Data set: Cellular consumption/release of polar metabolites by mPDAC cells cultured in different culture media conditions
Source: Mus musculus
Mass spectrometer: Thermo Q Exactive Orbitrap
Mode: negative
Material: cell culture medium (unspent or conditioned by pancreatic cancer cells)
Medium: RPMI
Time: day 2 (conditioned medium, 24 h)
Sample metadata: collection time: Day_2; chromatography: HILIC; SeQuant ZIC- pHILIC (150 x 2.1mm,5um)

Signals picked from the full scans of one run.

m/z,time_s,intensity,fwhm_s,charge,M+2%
259.024,719,2.1e4,21,-,-
523.061,719,2.1e4,8,-,-
291.972,719,2.0e4,15,-,-
203.058,720,3.8e4,48,-,-
426.087,720,2.6e4,12,-,-
361.964,720,2.6e4,18,-,-
302.003,720,2.3e4,46,-,-
132.924,721,8.7e4,28,-,-
325.187,721,3.5e4,68,-,-
127.012,721,2.6e4,56,-,-
638.064,721,2.4e4,18,-,-
865.180,721,2.2e4,10,-,-
213.987,722,5.6e4,15,-,-
255.884,722,2.1e4,28,-,-
367.030,724,2.7e4,11,-,-
338.890,724,2.3e4,35,-,-
339.036,724,1.9e4,7,-,-
442.142,725,4.2e4,16,-,-
538.113,725,3.4e4,11,-,-
668.085,725,2.2e4,11,-,-
179.036,725,2.1e4,62,-,-
219.564,726,8.9e4,11,-,-
158.945,726,6.7e4,64,-,-
260.894,726,3.6e4,36,-,-
116.036,726,3.4e4,40,-,-
614.104,726,3.0e4,12,-,-
368.062,726,2.6e4,11,-,-
195.907,727,7.4e4,63,-,-
122.010,727,3.0e4,15,-,-
217.073,727,2.0e4,37,-,-
78.919,728,5.1e4,57,-,-
335.905,728,3.4e4,46,-,-
196.905,728,3.0e4,61,-,-
638.038,728,2.8e4,21,-,-
692.083,728,2.7e4,11,-,-
292.202,728,2.6e4,135,-,-
220.025,730,1.9e4,19,-,-
221.033,731,1.3e5,29,-,-
276.104,731,1.0e5,19,-,-
499.153,731,2.8e4,48,-,-
118.999,731,2.5e4,15,-,-
236.923,731,2.3e4,34,-,-
220.066,731,2.1e4,12,-,-
275.937,731,1.9e4,50,-,-
350.097,732,5.0e4,19,-,-
115.005,732,4.4e4,13,-,-
865.181,732,2.2e4,28,-,-
423.935,732,2.0e4,35,-,-
135.946,733,1.6e5,53,-,-
231.943,733,5.5e4,15,-,-
149.010,733,4.2e4,11,-,-
184.063,733,3.4e4,53,-,-
135.031,733,2.3e4,48,-,-
242.105,733,2.2e4,52,-,-
668.115,733,2.0e4,17,-,-
76.971,734,2.0e5,12,-,-
254.884,734,1.8e5,60,-,-
137.942,734,6.6e4,52,-,-
209.936,734,4.3e4,34,-,-
190.037,734,2.0e4,15,-,-
159.573,734,1.9e4,27,-,-
411.093,736,1.3e5,42,1,-
307.154,736,7.8e4,29,-,-
96.961,736,6.2e4,15,-,-
224.918,736,5.0e4,53,-,-
310.011,736,2.8e4,30,-,-
220.938,736,2.5e4,55,-,-
865.165,736,2.0e4,21,-,-
264.910,736,1.9e4,35,-,-
414.879,737,5.9e4,39,1,-
362.061,737,3.0e4,39,-,-
172.967,737,2.4e4,17,-,-
489.070,737,2.2e4,34,-,-
298.120,738,1.1e5,15,-,-
155.948,738,3.5e4,23,-,-
156.945,738,2.7e4,35,-,-
252.886,739,2.0e5,57,-,-
485.137,739,3.4e4,54,-,-
284.093,739,2.3e4,8,-,-
492.856,739,2.0e4,27,-,-
210.933,740,1.7e5,36,-,-
212.061,740,1.6e5,17,-,-
313.933,740,6.0e4,34,-,-
337.901,740,2.7e4,34,-,-
206.952,740,2.5e4,27,-,-
138.021,740,2.2e4,12,-,-
96.978,742,2.2e5,16,-,-
240.075,742,1.3e5,16,-,-
147.041,742,8.1e4,11,-,-
244.954,742,6.1e4,13,-,-
200.970,742,3.8e4,12,-,-
167.014,742,2.9e4,21,-,-
172.967,742,2.5e4,13,-,-
322.932,742,2.5e4,13,-,-
372.869,742,2.2e4,13,-,-
166.976,743,2.1e5,12,-,-
292.894,743,1.1e5,27,-,-
169.987,743,7.3e4,13,-,-
243.049,743,6.6e4,13,-,-
115.004,743,4.3e4,7,-,-
